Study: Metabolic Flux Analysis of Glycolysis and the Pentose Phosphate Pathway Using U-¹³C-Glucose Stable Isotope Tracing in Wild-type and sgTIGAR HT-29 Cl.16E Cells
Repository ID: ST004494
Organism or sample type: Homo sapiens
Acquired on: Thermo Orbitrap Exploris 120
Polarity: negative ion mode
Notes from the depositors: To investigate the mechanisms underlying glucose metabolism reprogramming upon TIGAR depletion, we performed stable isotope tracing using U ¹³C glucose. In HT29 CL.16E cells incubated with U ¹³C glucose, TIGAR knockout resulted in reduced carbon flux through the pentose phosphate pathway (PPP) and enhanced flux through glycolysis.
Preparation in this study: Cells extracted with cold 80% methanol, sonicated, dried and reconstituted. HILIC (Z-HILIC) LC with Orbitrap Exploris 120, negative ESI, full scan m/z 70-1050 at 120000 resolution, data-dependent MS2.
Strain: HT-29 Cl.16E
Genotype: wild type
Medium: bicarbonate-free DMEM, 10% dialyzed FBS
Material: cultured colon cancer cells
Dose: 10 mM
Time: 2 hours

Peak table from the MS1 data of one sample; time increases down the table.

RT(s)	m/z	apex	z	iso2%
33	462.2990	5.7e5	-	-
33	339.0407	5.6e5	-	-
33	329.2334	5.4e5	1	-
33	177.0921	5.2e5	-	-
33	450.2990	5.0e5	-	-
33	540.3307	4.9e5	1	-
33	502.2940	4.5e5	-	-
33	636.3495	4.3e5	1	-
33	341.0378	4.2e5	-	-
33	435.2516	3.8e5	1	-
33	249.0323	3.7e5	-	-
33	255.1027	3.6e5	-	-
33	565.3621	3.6e5	1	-
33	450.2069	3.6e5	-	-
33	129.0922	3.6e5	-	-
33	73.0295	3.5e5	-	-
33	277.0176	3.3e5	-	-
33	639.3960	3.2e5	1	-
33	227.1289	3.1e5	-	-
33	535.3151	2.4e5	-	-
33	94.0298	2.3e5	-	-
33	513.2026	2.2e5	-	-
33	351.2177	2.2e5	-	-
33	483.1691	2.1e5	-	-
33	257.1758	2.1e5	-	-
33	123.9021	2.1e5	-	-
33	464.2786	2.0e5	-	-
33	267.1602	2.0e5	-	-
33	466.3304	1.9e5	-	-
33	725.3882	1.9e5	-	-
33	678.3988	1.9e5	-	-
33	466.2939	1.7e5	-	-
33	172.9914	1.8e6	-	-
33	450.2627	1.4e6	1	-
33	526.3148	1.3e6	1	8
33	285.1262	1.2e6	-	-
33	498.2894	1.1e6	1	-
33	452.2783	9.2e5	1	-
33	134.0473	8.5e5	1	-
33	699.4171	7.0e5	1	-
33	476.2782	5.5e5	1	-
33	193.0903	5.4e5	-	-
33	171.1027	5.2e5	-	-
33	296.0823	4.8e5	-	-
33	173.1183	4.7e5	-	-
33	387.2120	4.7e5	-	-
33	713.3969	4.5e5	1	-
33	514.3245	3.7e5	-	-
33	132.0125	3.3e5	-	-
33	264.1581	3.1e5	-	-
33	444.1875	3.1e5	-	-
33	149.0608	2.3e5	-	-
33	702.3919	2.2e5	-	-
33	653.3756	2.0e5	-	-
33	711.3812	2.0e5	-	-
33	163.0764	2.0e5	-	-
33	78.9590	1.7e5	-	-
33	415.0945	1.3e6	1	-
33	171.0598	7.9e5	-	-
33	777.4496	3.3e5	1	-
33	397.1868	2.7e5	-	-
33	270.1170	2.2e5	-	-
33	391.0501	2.0e5	-	-
33	389.0269	1.7e5	-	-
33	641.0906	1.7e5	-	-
33	166.0146	1.7e5	-	-
34	751.4339	3.5e5	1	-
34	667.1901	3.4e5	-	-
34	433.0166	2.2e5	-	-
34	355.0734	2.1e5	-	-
34	158.0612	1.8e5	-	-
34	749.4181	1.8e5	1	-
34	188.0387	9.4e5	1	-
35	201.0255	4.7e5	-	-
35	112.9856	1.2e6	1	-
35	307.1123	1.8e5	-	-
36	188.9863	4.5e5	-	-
40	119.9470	2.5e5	-	-
42	223.0284	1.5e6	-	-
46	115.0765	2.2e5	-	-
46	223.0284	1.4e6	-	-
47	116.9286	6.4e5	-	-
49	182.0459	4.0e5	1	-
50	111.0200	4.2e5	-	-
50	371.0594	2.5e5	-	-
52	129.0558	7.6e5	1	-
53	165.0782	1.7e5	-	-
54	80.9652	4.7e5	-	-
54	95.0251	2.4e5	-	-
56	119.9470	3.8e5	-	-
57	138.0561	3.0e5	-	-
57	142.0874	2.3e5	1	-
57	116.9286	7.0e5	-	-
58	223.0284	1.4e6	-	-
58	138.0561	4.0e5	-	-
58	201.0255	2.9e5	-	-
58	122.0612	2.7e5	1	-
58	168.9894	5.1e5	-	-
59	169.0700	3.1e5	-	-
59	151.0594	2.2e5	-	-
59	119.9470	3.6e5	-	-
60	201.0255	3.0e5	-	-
60	231.9435	1.7e5	-	-
61	116.9286	6.4e5	-	-
62	183.0662	2.9e5	-	-
64	201.0255	3.2e5	-	-
64	438.0265	3.0e5	-	-
64	375.0308	4.4e5	-	-
64	73.0295	2.6e5	-	-
65	290.0258	2.8e5	-	-
65	223.0284	1.5e6	-	-
65	150.0561	3.1e5	-	-
65	268.0439	7.8e5	1	-
65	168.9894	5.6e5	-	-
65	205.0482	2.0e5	-	-
65	139.0765	1.0e6	1	-
65	287.0513	4.0e5	1	-
66	101.0608	1.5e6	1	-
66	116.9286	6.7e5	-	-
67	134.8947	3.0e5	-	-
68	201.0255	3.3e5	-	-
68	184.0698	7.0e5	-	-
69	168.9894	5.1e5	-	-
70	134.8947	2.5e5	-	-
71	85.0043	4.3e5	-	-
72	119.9470	3.8e5	-	-
72	134.0473	7.5e5	1	3
72	116.9286	6.4e5	-	-
74	82.9541	3.0e5	-	-
75	266.0895	2.1e5	1	-
78	248.0234	1.9e5	-	-
79	522.2838	4.1e5	1	4
79	120.0316	1.7e5	-	-
80	599.3211	1.8e5	-	-
80	168.9894	5.2e5	-	-
81	116.9286	5.5e5	-	-
81	211.8826	3.3e5	-	-
82	143.9915	3.9e5	-	-
84	168.9893	4.8e5	-	-
84	143.9914	3.5e5	-	-
84	243.0623	8.4e5	1	-
84	279.0390	2.0e5	1	-
85	101.0608	2.4e5	-	-
85	168.9894	4.4e5	-	-
85	143.9915	3.9e5	-	-
86	597.3047	5.5e5	-	-
88	121.0295	1.1e6	1	-
88	223.0202	2.2e5	1	-
88	154.9474	2.0e5	-	-
88	112.0517	1.1e6	1	-
88	305.0231	2.9e5	1	-
88	192.0666	2.5e5	-	-
88	387.0262	1.7e5	-	-
89	110.9758	1.9e5	-	-
89	598.3080	1.8e5	-	-
89	168.9894	4.4e5	-	-
90	83.0251	3.7e5	1	-
91	195.0873	2.6e5	-	-
91	223.0284	1.2e6	-	-
91	168.9894	4.5e5	-	-
91	143.9915	4.1e5	-	-
92	234.9915	3.7e5	1	-
93	135.0663	2.4e5	-	-
93	195.0874	9.2e5	1	-
93	192.0666	2.8e5	-	-
93	112.0517	3.5e5	-	-
93	209.0456	3.5e5	1	-
93	183.0639	2.3e5	1	-
94	119.9470	2.3e5	-	-
94	143.9915	4.0e5	-	-
95	231.9435	1.4e6	-	-
95	171.8853	3.5e5	-	-
95	101.0608	1.7e6	-	-
95	161.9136	1.2e6	-	-
95	152.9114	1.4e6	-	-
95	817.0166	8.4e5	-	-
95	578.0577	2.3e5	-	-
95	688.7791	2.2e5	-	-
95	615.3093	1.9e5	-	-
96	247.8923	1.5e6	1	-
96	732.0390	1.1e6	1	-
96	486.8762	1.0e6	-	-
96	663.0353	4.8e5	1	11
96	917.9679	4.2e5	1	-
96	757.7828	4.0e5	-	-
96	892.2240	3.5e5	-	-
96	73.0295	2.9e5	-	-
96	370.1466	2.7e5	-	-
96	722.2689	2.6e5	-	-
96	213.9165	2.5e5	-	-
96	603.8017	2.1e5	-	-
96	225.9266	1.1e6	-	-
96	647.0613	1.1e6	1	6
96	134.8947	7.9e5	-	-
96	316.9211	7.7e5	-	-
96	587.8278	6.2e5	-	-
96	203.0866	5.9e5	-	-
96	748.0129	5.8e5	-	-
96	199.9018	4.9e5	-	-
96	240.9021	4.6e5	-	-
